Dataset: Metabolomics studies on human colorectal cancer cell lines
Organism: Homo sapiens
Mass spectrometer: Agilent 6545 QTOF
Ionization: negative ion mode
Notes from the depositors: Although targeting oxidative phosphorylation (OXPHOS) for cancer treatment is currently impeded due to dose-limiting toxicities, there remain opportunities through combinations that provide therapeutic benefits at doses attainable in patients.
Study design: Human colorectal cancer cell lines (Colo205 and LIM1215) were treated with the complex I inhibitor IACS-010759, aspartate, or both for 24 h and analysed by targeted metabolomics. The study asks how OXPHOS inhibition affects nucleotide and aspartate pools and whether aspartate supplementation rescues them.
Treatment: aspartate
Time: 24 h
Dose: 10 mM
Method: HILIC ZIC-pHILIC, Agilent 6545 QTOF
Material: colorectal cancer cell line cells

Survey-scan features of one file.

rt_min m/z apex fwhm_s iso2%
2.09 190.999 8.2e3 3 -
2.09 147.009 6.6e3 5 -
2.10 405.073 9.6e3 6 -
2.10 138.033 9.3e3 8 -
2.10 238.051 8.9e3 7 -
2.10 687.123 8.8e3 5 -
2.10 653.081 8.7e3 9 -
2.10 853.173 8.5e3 6 -
2.10 707.599 8.3e3 4 -
2.10 408.083 8.3e3 7 -
2.10 330.116 8.2e3 6 -
2.10 164.051 7.7e3 11 -
2.10 449.062 7.6e3 6 -
2.10 852.180 7.5e3 7 -
2.10 425.586 7.4e3 6 -
2.10 669.114 6.9e3 7 -
2.10 303.545 6.7e3 7 -
2.10 688.116 6.5e3 7 -
2.10 224.037 6.5e3 9 -
2.10 225.012 6.4e3 9 -
2.10 670.104 6.3e3 7 -
2.10 206.026 6.2e3 5 -
2.10 346.118 6.1e3 9 -
2.10 816.157 6.1e3 7 -
2.10 376.031 5.9e3 9 -
2.10 721.160 5.9e3 9 -
2.10 471.726 5.3e3 4 -
2.10 238.069 5.2e3 7 -
2.10 478.395 4.9e3 3 -
2.10 553.578 4.8e3 5 -
2.10 459.098 4.6e3 5 -
2.10 334.545 4.3e3 7 -
2.10 395.082 4.3e3 6 -
2.10 314.031 4.1e3 7 -
2.10 158.010 3.9e3 8 -
2.10 484.402 3.8e3 3 -
2.10 1007.001 3.6e3 27 -
2.10 376.053 3.4e3 7 -
2.10 871.186 3.4e3 7 -
2.10 96.009 3.3e3 6 -
2.10 478.421 2.7e3 6 -
2.10 94.005 2.7e3 16 -
2.10 710.100 2.5e3 8 -
2.11 282.040 9.5e3 8 -
2.11 344.062 8.9e3 11 -
2.11 233.039 8.1e3 8 -
2.11 526.073 7.8e3 7 -
2.11 165.019 6.6e3 14 -
2.11 282.060 5.8e3 7 -
2.11 526.117 4.9e3 7 -
2.11 326.532 4.5e3 6 -
2.11 273.043 3.0e3 3 -
2.11 373.031 2.9e3 11 -
2.11 108.045 2.3e3 5 -
2.11 112.004 2.2e3 4 -
2.11 432.084 2.2e3 12 -
2.12 251.031 9.6e3 14 -
2.12 251.048 5.2e3 7 -
2.12 268.029 4.8e3 14 -
2.12 124.988 4.4e3 7 -
2.12 139.999 4.0e3 14 -
2.12 330.979 3.4e3 7 -
2.12 651.103 3.1e3 8 -
2.12 668.122 2.5e3 7 -
2.12 66.020 2.1e3 18 -
2.14 268.010 8.2e3 15 -
2.14 121.043 3.3e3 17 -
2.14 392.119 3.0e3 4 -
2.14 111.006 2.2e3 4 -
2.14 140.013 2.2e3 11 -
2.14 894.944 2.1e3 20 -
2.15 744.953 3.1e3 20 -
2.15 404.086 2.9e3 8 -
2.15 325.068 2.7e3 8 -
2.16 208.025 9.2e3 14 -
2.16 344.999 3.3e3 37 -
2.16 239.159 2.1e3 12 -
2.17 807.990 3.2e3 801 -
2.18 240.999 2.9e3 14 -
2.18 240.015 2.1e3 7 -
2.18 505.050 2.0e3 5 -
2.19 254.002 3.2e3 7 -
2.19 254.018 3.2e3 14 -
2.19 469.069 2.0e3 7 -
2.20 560.900 6.4e3 18 -
2.20 394.998 3.8e3 37 -
2.20 600.155 2.4e3 5 -
2.21 477.756 2.2e3 6 -
2.21 304.041 2.1e3 4 -
2.21 294.540 2.0e3 5 -
2.23 255.252 3.0e3 20 -
2.23 372.122 2.5e3 8 -
2.24 209.009 3.1e3 4 -
2.24 195.005 2.5e3 17 -
2.24 139.015 2.3e3 6 -
2.25 603.988 2.5e3 6 -
2.26 444.996 3.4e3 3 -
2.28 247.459 4.0e3 5 -
2.28 562.900 3.4e3 9 -
2.28 250.978 2.5e3 11 -
2.30 190.999 2.3e3 28 -
2.33 294.982 4.2e3 20 -
2.35 295.003 2.6e3 8 -
2.36 352.097 3.8e3 20 -
2.36 325.205 2.3e3 12 -
2.37 231.005 4.4e3 47 -
2.38 426.079 2.7e3 9 -
2.40 164.999 4.1e3 9 -
2.40 209.009 2.8e3 43 -
2.41 433.091 3.8e3 17 -
2.41 281.003 3.0e3 27 -
2.42 342.047 3.3e3 5 -
2.42 494.994 2.7e3 9 -
2.42 391.115 2.5e3 6 -
2.43 416.111 6.0e3 25 -
2.44 617.083 2.3e3 4 -
2.45 247.461 3.9e3 5 -
2.45 594.989 2.0e3 11 -
2.47 498.953 6.5e3 51 -
2.47 436.109 6.3e3 3 -
2.47 218.015 3.6e3 15 -
2.49 325.204 3.3e3 13 -
2.49 295.002 2.0e3 5 -
2.52 544.991 2.5e3 5 -
2.54 164.003 2.5e3 43 -
2.54 60.993 2.1e3 28 -
2.55 250.976 3.0e3 27 -
2.58 352.098 4.9e3 12 -
2.58 444.996 3.6e3 18 -
2.59 471.965 4.1e3 9 -
2.59 188.939 2.3e3 34 -
2.59 175.003 2.1e3 38 -
2.59 331.001 2.0e3 14 -
2.60 218.993 9.2e3 47 -
2.61 130.031 4.6e3 50 -
2.61 342.047 3.1e3 9 -
2.61 188.035 2.1e3 18 -
2.64 391.092 3.0e3 7 -
2.64 132.923 2.4e3 60 -
2.68 938.005 3.5e3 72 -
2.69 218.015 4.0e3 32 -
2.70 603.987 2.6e3 8 -
2.70 169.098 2.0e3 20 -
2.71 471.942 8.7e3 54 -
2.71 166.054 4.5e3 59 -
2.71 165.000 4.0e3 32 -
2.72 693.971 2.3e3 57 -
2.76 166.070 2.2e3 47 -
2.77 164.984 7.8e3 48 -
2.77 131.028 6.4e3 48 -
2.77 174.024 3.3e3 43 -
2.78 224.020 2.0e3 26 -
2.79 175.020 3.3e3 41 -
2.80 130.017 9.4e3 49 -
2.80 207.994 3.4e3 53 -
2.80 342.046 2.9e3 4 -
2.80 195.005 2.3e3 23 -
2.81 418.098 5.9e3 11 -
2.81 581.959 2.3e3 65 -
2.82 120.053 4.9e3 5 -
2.82 186.966 2.2e3 7 -
2.82 138.942 2.1e3 14 -
2.83 219.011 5.2e3 43 -
2.85 247.461 3.9e3 4 -
2.86 828.990 3.0e3 76 -
2.87 217.997 6.8e3 47 -
2.87 208.991 4.7e3 56 -
2.87 471.965 4.3e3 16 -
2.88 129.021 3.0e3 48 -
2.88 295.002 2.0e3 10 -
2.89 87.007 9.2e3 49 -
2.89 87.018 4.5e3 50 -
2.90 163.988 4.4e3 51 -
2.90 562.898 2.6e3 9 -
2.90 217.000 2.2e3 39 -
2.91 494.995 2.6e3 7 -
2.91 245.918 2.3e3 62 -
2.92 105.017 3.0e3 41 -
2.92 104.020 2.1e3 31 -
2.94 122.968 4.1e3 46 -
2.94 347.103 2.7e3 17 -
2.94 599.157 2.5e3 10 -
2.94 122.982 2.2e3 37 -
2.94 198.954 2.1e3 48 -
2.95 560.899 5.5e3 29 -
2.95 416.112 3.6e3 12 -
2.95 250.976 2.6e3 14 -
2.95 130.000 2.1e3 11 -
2.96 603.985 2.9e3 4 -
2.99 135.985 2.9e3 66 -
3.00 120.053 4.7e3 5 -
3.03 126.905 5.3e3 53 -
3.03 126.919 3.4e3 29 -
3.03 344.062 2.1e3 7 -
3.04 144.045 2.0e3 7 -
3.05 191.017 2.8e3 20 -
3.05 188.035 2.7e3 16 -
3.06 326.031 4.8e3 17 -
3.06 342.047 4.2e3 11 -
3.06 419.077 3.3e3 16 -
3.07 810.527 7.4e3 19 -
3.08 115.921 3.0e3 60 -
3.08 804.514 2.6e3 3 -
3.08 977.560 2.5e3 8 -
3.08 1171.977 2.1e3 35 -
3.09 793.514 4.9e3 5 -
3.09 902.599 4.1e3 11 -
3.09 782.496 2.8e3 5 -
3.09 784.511 2.2e3 24 -
3.11 890.613 8.4e3 10 -
3.11 795.528 6.7e3 7 -
3.11 892.613 3.1e3 9 -
3.12 776.494 5.0e3 9 -
3.12 849.562 3.5e3 4 -
3.12 141.924 2.7e3 68 -
3.12 907.541 2.4e3 11 -
3.13 858.525 3.7e3 18 -
3.13 94.005 2.7e3 43 -
3.13 111.001 2.6e3 83 -
3.13 832.509 2.1e3 15 -
3.14 685.464 4.4e3 16 -
3.15 815.562 5.2e3 28 -
3.15 250.978 2.7e3 23 -
3.16 99.045 2.2e3 12 -
3.16 873.540 2.1e3 5 -
3.16 698.971 2.0e3 9 -
3.17 644.959 5.7e3 105 -
3.17 444.996 3.6e3 14 -
3.17 469.944 3.3e3 87 -
3.17 770.555 2.2e3 4 -
3.17 240.160 2.2e3 9 -
3.20 842.584 8.3e3 41 -
3.20 910.551 5.8e3 22 -
3.20 800.546 2.8e3 37 -
3.20 914.589 2.8e3 12 -
3.20 901.573 2.8e3 23 -
3.20 273.126 2.7e3 6 -
3.21 869.556 6.9e3 26 -
3.21 699.979 3.6e3 37 -
3.21 881.517 3.2e3 28 -
3.21 817.502 3.1e3 11 -
3.21 685.964 2.8e3 31 -
3.21 801.559 2.6e3 16 -
3.21 873.553 2.5e3 8 -
3.21 439.378 2.3e3 15 -
3.21 914.609 2.1e3 8 -
3.21 535.306 2.0e3 7 -
3.22 797.535 3.3e3 22 -
3.22 712.483 2.4e3 20 -
3.22 490.280 2.2e3 16 -
3.23 890.593 6.8e3 5 54
3.23 857.516 6.4e3 25 -
3.23 395.243 5.8e3 20 -
3.23 867.534 5.7e3 24 -
3.23 247.461 4.0e3 11 -
3.23 809.514 3.6e3 28 -
3.23 535.282 3.3e3 9 -
3.23 817.534 2.7e3 5 -
3.23 596.490 2.0e3 14 -
3.24 807.534 8.9e3 6 -
3.24 771.517 6.1e3 22 -
3.24 394.997 4.3e3 35 -
3.24 845.580 4.2e3 7 -
3.24 759.509 4.1e3 26 -
3.24 466.307 3.3e3 28 -
3.24 717.466 2.8e3 21 -
3.24 1193.771 2.1e3 10 -
3.25 913.576 6.1e3 22 -
3.25 489.276 6.1e3 25 -
3.25 1191.765 5.2e3 19 -
3.25 489.299 3.5e3 13 -
3.25 895.577 2.6e3 30 -
3.25 353.214 2.6e3 10 -
3.25 1175.769 2.2e3 14 -
3.25 840.558 2.1e3 7 -
3.25 851.561 2.1e3 9 -
3.25 893.569 2.0e3 12 -
3.26 758.496 6.2e3 30 -
3.26 843.578 5.3e3 28 -
3.26 591.374 2.4e3 20 -
3.26 341.199 2.0e3 4 -
3.27 870.599 6.2e3 37 -
3.27 816.561 5.1e3 37 -
3.27 733.489 4.6e3 32 -
3.27 494.993 3.8e3 9 -
3.27 850.577 3.8e3 47 -
3.27 672.479 3.4e3 9 -
3.27 713.489 3.2e3 7 -
3.27 712.522 2.5e3 16 -
3.27 829.574 2.4e3 26 -
3.27 824.569 2.2e3 27 -
3.29 812.542 7.8e3 28 -
3.29 563.576 7.5e3 5 -
3.29 421.225 6.8e3 33 -
3.29 644.595 6.0e3 25 -
3.29 181.005 4.4e3 28 -
3.29 719.487 3.8e3 18 -
3.29 591.611 2.9e3 31 -
3.29 632.593 2.9e3 26 -
3.29 686.512 2.8e3 7 -
3.29 534.387 2.4e3 18 -
3.29 561.501 2.4e3 16 -
3.29 877.573 2.4e3 14 -
3.29 313.165 2.3e3 7 -
3.29 1176.772 2.3e3 13 -
3.29 411.345 2.0e3 11 -
3.30 672.610 8.6e3 27 -
3.30 834.608 7.7e3 6 -
3.30 309.220 6.3e3 16 -
3.30 474.401 6.1e3 28 -
3.30 599.501 4.6e3 36 -
3.30 1192.769 4.5e3 18 -
3.30 239.158 4.2e3 25 -
3.30 421.249 3.6e3 46 -
3.30 917.603 3.4e3 17 -
3.30 620.595 3.2e3 24 -
3.30 285.221 3.2e3 22 -
3.30 339.325 3.1e3 34 -
3.30 853.576 2.9e3 37 -
3.30 894.582 2.9e3 34 -
3.30 183.012 2.8e3 36 -
3.30 611.522 2.6e3 21 -
3.30 496.246 2.5e3 18 -
3.30 309.300 2.5e3 8 -
3.30 638.538 2.3e3 14 -
3.30 667.371 2.3e3 11 -
3.30 882.520 2.2e3 16 -
3.31 732.482 9.4e3 34 -
3.31 701.530 9.4e3 45 -
3.31 717.554 8.5e3 7 -
3.31 564.552 7.9e3 25 -
3.31 535.547 6.7e3 21 -
3.31 659.506 6.6e3 34 -
3.31 878.592 4.7e3 32 -
3.31 663.517 4.3e3 21 -
3.31 796.550 4.2e3 53 -
3.31 871.605 4.0e3 32 -
3.31 609.505 3.1e3 21 -
3.31 539.521 3.0e3 30 -
3.31 650.636 2.9e3 28 -
3.31 734.501 2.8e3 22 -
3.31 309.242 2.8e3 18 -
3.31 495.268 2.7e3 20 -
3.32 713.551 7.0e3 23 -
3.32 329.247 6.4e3 26 -
3.32 533.387 4.4e3 24 -
3.32 770.565 4.3e3 45 -
3.32 754.556 3.8e3 30 -
3.32 739.564 3.7e3 24 -
3.32 803.564 3.4e3 39 -
3.32 474.426 3.0e3 20 -
3.32 645.599 3.0e3 27 -
3.32 543.438 2.9e3 17 -
3.32 663.545 2.2e3 11 -
3.32 273.127 2.2e3 11 -
3.33 866.558 7.0e3 31 -
3.33 852.573 5.7e3 39 -
3.33 495.244 5.1e3 28 -
3.33 591.579 5.0e3 32 -
3.33 875.610 4.2e3 38 -
3.33 808.656 4.0e3 9 -
3.33 635.485 3.7e3 20 -
3.33 770.597 2.6e3 8 -
3.33 710.610 2.5e3 39 -
3.33 826.555 2.4e3 59 -
3.33 657.483 2.3e3 28 -
3.33 600.503 2.2e3 11 -
3.33 851.560 1.9e3 6 -
3.34 698.505 7.3e3 39 -
3.34 768.547 7.0e3 45 -
3.34 830.588 7.0e3 45 -
3.34 724.523 7.0e3 43 -
3.34 854.588 6.6e3 41 -
3.34 823.576 6.1e3 49 -
3.34 730.544 4.4e3 47 -
3.34 758.564 3.6e3 47 -
3.34 632.628 3.4e3 26 -
3.34 660.508 3.0e3 37 -
3.34 530.488 2.9e3 3 -
3.34 685.459 2.8e3 5 -
3.34 690.619 2.8e3 26 -
3.34 689.523 2.7e3 19 -
3.34 508.472 2.6e3 25 -
3.34 380.998 2.3e3 42 -
3.34 311.235 2.2e3 10 -
3.34 603.984 2.1e3 11 -
3.35 673.485 7.1e3 41 -
3.35 802.561 6.8e3 35 -
3.35 845.576 5.5e3 47 -
3.35 327.253 5.2e3 33 -
3.35 674.638 4.5e3 30 -
3.35 637.534 4.5e3 13 -
3.35 632.620 3.7e3 9 -
3.35 784.582 2.5e3 35 -
3.35 671.610 2.5e3 26 -
3.35 645.477 2.2e3 20 -
3.35 896.590 2.1e3 18 -
3.36 562.501 8.2e3 26 -
3.36 671.463 5.7e3 41 -
3.36 672.488 5.3e3 39 -
